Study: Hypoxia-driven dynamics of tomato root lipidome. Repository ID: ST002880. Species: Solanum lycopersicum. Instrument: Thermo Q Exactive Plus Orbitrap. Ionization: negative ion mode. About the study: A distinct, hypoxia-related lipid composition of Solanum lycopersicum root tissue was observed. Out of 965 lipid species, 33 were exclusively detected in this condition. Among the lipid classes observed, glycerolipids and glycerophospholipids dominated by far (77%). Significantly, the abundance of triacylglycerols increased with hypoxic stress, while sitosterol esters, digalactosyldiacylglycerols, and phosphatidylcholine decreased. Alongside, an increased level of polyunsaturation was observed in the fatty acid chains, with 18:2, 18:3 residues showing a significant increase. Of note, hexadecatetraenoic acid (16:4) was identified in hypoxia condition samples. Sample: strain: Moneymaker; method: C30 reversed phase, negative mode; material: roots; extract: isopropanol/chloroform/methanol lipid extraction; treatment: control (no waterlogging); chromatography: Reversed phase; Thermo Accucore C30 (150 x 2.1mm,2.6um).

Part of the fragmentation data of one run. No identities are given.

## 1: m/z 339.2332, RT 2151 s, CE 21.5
163.1116:4 339.2332:100

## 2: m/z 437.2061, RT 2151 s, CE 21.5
68.9943:9 112.9843:100

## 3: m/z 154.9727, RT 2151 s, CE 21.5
58.9900:11 60.9856:26 68.9943:19 101.0371:2 111.0439:2 111.0801:2 112.9843:100 154.9731:2

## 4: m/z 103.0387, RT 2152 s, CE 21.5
57.0331:100 59.0489:25 75.0070:5 103.0388:20

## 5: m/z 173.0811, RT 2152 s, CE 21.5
57.0327:5 59.0123:10 76.9575:6 78.9530:7 99.9244:5 111.0803:60 112.9841:14 127.1114:8 129.0543:4 129.0912:8 155.8858:9 156.8936:5 173.0811:100

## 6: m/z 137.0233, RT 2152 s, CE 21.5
52.9909:6 93.0331:100 93.0444:23 108.0202:21 137.0235:82

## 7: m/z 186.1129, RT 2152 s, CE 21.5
99.9245:4 103.0010:2 112.9838:3 114.8552:3 125.0960:45 132.9242:2 142.8971:16 158.8924:24 169.0868:3 186.1128:100

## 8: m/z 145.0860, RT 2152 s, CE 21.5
69.0356:10 69.0397:52 83.0487:24 99.0800:17 99.9242:7 100.9322:36 101.0594:28 115.9194:100 116.9196:7 116.9270:4 127.0388:3 145.0858:24

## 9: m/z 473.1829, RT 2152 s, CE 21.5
68.9942:10 71.0425:7 71.0479:14 71.0510:7 112.9843:100 300.0473:4 392.7158:4

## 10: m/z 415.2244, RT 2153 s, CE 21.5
70.0270:13 70.0311:100 102.1343:10 112.9845:19 139.9941:12 212.9099:34 213.9123:24 241.9142:15 290.8724:10 330.2460:13 391.1826:12

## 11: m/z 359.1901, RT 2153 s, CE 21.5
56.0244:23 65.9548:21 70.0071:20 112.9844:59 182.1061:24 233.1655:100 295.1807:48 305.2845:25

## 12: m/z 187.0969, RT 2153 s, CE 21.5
60.9779:2 99.9245:7 100.9326:3 115.9197:4 125.0960:48 126.0995:3 142.8971:20 143.0703:4 143.1070:2 143.8978:19 158.8921:26 159.8928:31 187.0970:100

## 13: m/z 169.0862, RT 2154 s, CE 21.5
71.0488:10 83.0491:5 97.0643:12 125.0599:9 125.0959:100 169.0861:53

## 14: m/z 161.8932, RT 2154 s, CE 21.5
71.0461:9 71.0501:5 110.1032:3 118.0275:3 125.8717:5 161.8944:100

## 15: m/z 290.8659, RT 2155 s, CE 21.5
70.0431:10 93.9370:1 112.9840:1 121.0279:1 164.8884:11 164.9015:2 209.0051:1 258.8759:100 258.9048:1 290.8669:2

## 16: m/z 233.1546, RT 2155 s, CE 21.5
57.9627:1 71.9790:1 112.9776:1 112.9841:7 116.9192:1 137.0034:3 138.9989:30 157.8842:9 158.8831:4 158.8926:5 159.8931:9 176.9422:1 188.9420:7 189.9415:1 200.8653:4 200.9395:28 201.8646:4 201.9403:30 233.1525:100

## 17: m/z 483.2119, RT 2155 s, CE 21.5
112.9843:86 115.9197:51 158.9747:100 233.9053:22 236.8445:20 309.8988:20

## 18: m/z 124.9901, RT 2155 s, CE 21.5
96.9588:100 97.0282:11 124.9902:84

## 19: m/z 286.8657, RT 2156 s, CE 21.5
71.0459:11 71.0501:8 92.9265:5 93.9719:4 112.9842:11 160.8885:11 253.1177:4 254.8753:100 255.8769:8

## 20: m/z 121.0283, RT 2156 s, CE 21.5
52.0500:3 56.1656:2 64.2489:2 69.7037:29 99.6125:2 121.0282:100

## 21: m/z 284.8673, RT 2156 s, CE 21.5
50.0078:2 112.9841:11 158.8897:9 252.8770:100

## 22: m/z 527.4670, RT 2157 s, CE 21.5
75.8906:1 84.0966:2 91.0205:2 93.0165:1 112.9841:6 115.9189:2 116.9272:2 199.8503:4 212.9103:10 215.9338:3 241.9131:11 281.8540:2 435.4215:2 527.4664:100

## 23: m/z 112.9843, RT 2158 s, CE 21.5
59.0488:2 68.9007:4 68.9049:1 68.9943:100 112.9842:10

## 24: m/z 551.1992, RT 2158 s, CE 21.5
68.9943:12 70.9028:1 112.9843:100

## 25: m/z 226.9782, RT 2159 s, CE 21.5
68.9942:7 112.9842:100

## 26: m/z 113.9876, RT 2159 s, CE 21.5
50.9421:1 57.0330:4 59.0487:4 68.9943:100 69.9976:89 97.9298:2 113.9876:19

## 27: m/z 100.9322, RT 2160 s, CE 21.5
57.0330:4 100.9322:100

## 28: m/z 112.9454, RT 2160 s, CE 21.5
59.0487:2 68.9942:100

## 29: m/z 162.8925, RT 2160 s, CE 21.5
91.0205:1 118.9915:3 119.0488:3 120.9695:1 162.8926:100

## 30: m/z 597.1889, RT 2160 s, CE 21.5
55.9889:3 100.9261:3 100.9323:10 112.9841:17 115.9194:40 140.0345:3 158.9744:100 238.2486:3 247.1898:3 256.1809:4 329.1113:3 334.2231:3 358.3379:3 444.6595:3 542.9737:3

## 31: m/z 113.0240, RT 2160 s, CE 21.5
59.0488:2 68.9943:100

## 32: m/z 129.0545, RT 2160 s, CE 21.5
61.9866:38 71.0251:36 71.0294:76 85.0278:100 101.0230:45 129.0542:51

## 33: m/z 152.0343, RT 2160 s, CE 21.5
71.0443:10 71.0490:6 71.0522:5 96.9671:3 109.0288:3 122.0358:5 124.0298:3 152.0342:100

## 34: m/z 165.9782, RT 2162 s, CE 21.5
70.9383:9 124.0402:2 165.9781:100

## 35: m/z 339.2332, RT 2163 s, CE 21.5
163.1115:4 339.2330:100

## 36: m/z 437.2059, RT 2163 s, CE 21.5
68.9942:10 70.9730:2 112.9843:100

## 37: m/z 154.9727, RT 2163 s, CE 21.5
58.9900:12 60.9856:30 68.9943:19 83.0487:1 101.0369:2 111.0439:1 111.0801:1 112.9843:100 154.9726:3

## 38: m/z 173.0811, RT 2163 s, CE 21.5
59.0123:8 70.1043:4 76.9574:5 78.9531:10 86.0835:3 99.9242:4 109.0639:4 111.0802:52 112.9841:11 115.0385:3 116.9273:3 127.1117:4 129.0541:4 129.0908:6 155.8867:4 156.8940:7 173.0811:100

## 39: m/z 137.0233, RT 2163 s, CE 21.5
93.0331:90 93.0442:18 108.0203:29 137.0233:100

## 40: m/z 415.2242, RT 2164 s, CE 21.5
53.9879:31 104.0179:29 112.9842:31 129.8340:30 212.9106:100 213.9113:59 241.9129:74

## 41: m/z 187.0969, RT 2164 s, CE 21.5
59.0123:4 62.8895:2 70.0296:15 84.9373:2 99.9244:6 115.9192:5 116.9277:3 125.0959:52 126.0994:3 136.9671:2 142.8969:16 143.0703:3 143.1067:2 143.8978:17 158.8921:30 159.8927:33 187.0969:100

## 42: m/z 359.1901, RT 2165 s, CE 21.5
101.0047:27 112.9842:48 172.1149:27 183.8744:24 233.1661:100 295.1803:62 299.2644:30 333.2364:31

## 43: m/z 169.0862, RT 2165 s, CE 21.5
71.0490:10 74.8960:4 83.0487:6 97.0642:11 123.0808:5 125.0596:17 125.0959:100 169.0858:49

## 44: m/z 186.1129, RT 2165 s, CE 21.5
75.0071:2 85.9709:2 112.9841:5 125.0959:51 136.0949:2 141.1268:3 142.0947:4 142.8969:17 158.8923:28 186.1129:100

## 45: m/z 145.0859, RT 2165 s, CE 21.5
65.9255:3 83.0489:27 99.0804:16 99.9245:8 100.9322:38 101.0595:28 101.9321:3 115.9193:100 116.9194:12 116.9273:5 136.8367:3 145.0861:29

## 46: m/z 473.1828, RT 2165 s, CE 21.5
68.9941:8 71.0399:3 71.0461:13 71.0502:8 112.9843:100 345.3216:4 392.9878:3 397.3241:3 431.9247:3

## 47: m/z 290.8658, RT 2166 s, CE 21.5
112.9846:2 164.8879:12 258.8759:100 290.8663:2

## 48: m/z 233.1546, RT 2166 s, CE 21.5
61.9914:1 99.9154:1 101.9322:1 112.9843:11 117.9281:1 138.9989:32 144.9514:2 145.9238:2 157.8841:11 158.8833:4 158.8925:8 159.8931:10 175.9409:1 176.9423:2 178.1247:1 188.9420:8 189.9388:1 200.8661:5 200.9395:32 201.8656:3 201.9402:34 233.1520:100

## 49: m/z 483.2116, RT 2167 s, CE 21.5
70.9013:66 72.0385:14 100.9325:27 112.9843:71 115.9194:45 147.0404:13 158.9743:100 194.0500:17 199.8493:14 200.8522:14 266.7315:18 467.3970:18

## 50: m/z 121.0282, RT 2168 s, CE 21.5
63.9917:2 70.0605:16 70.0648:7 94.0283:5 121.0283:100

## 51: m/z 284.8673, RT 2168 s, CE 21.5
71.9770:2 112.9842:6 147.0763:2 158.8895:9 159.9066:2 252.8772:100 252.9040:4

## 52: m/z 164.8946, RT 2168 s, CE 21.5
65.9954:3 109.0281:3 121.0281:26 121.0641:5 164.8957:100

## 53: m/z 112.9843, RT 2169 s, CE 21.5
59.0488:2 68.9015:6 68.9943:100 112.9843:9

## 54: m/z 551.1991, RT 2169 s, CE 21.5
68.9942:11 112.9843:100

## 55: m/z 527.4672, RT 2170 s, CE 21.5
91.0209:2 112.9842:4 115.9189:3 118.0058:2 181.0092:2 199.8506:4 212.9109:9 215.9339:4 234.1938:2 241.9138:12 241.9341:2 325.8478:2 383.7970:3 527.4666:100

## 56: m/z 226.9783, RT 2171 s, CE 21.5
68.9942:8 112.9843:100

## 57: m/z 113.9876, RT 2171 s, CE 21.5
57.0330:4 59.0488:5 68.9943:100 69.9976:90 70.0282:1 97.9301:2 113.9876:20

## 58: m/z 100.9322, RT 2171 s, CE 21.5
50.0112:2 98.8539:3 100.9321:100

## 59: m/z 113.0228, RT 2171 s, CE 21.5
59.0487:2 68.9943:100

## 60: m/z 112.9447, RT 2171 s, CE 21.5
59.0487:2 68.9943:100
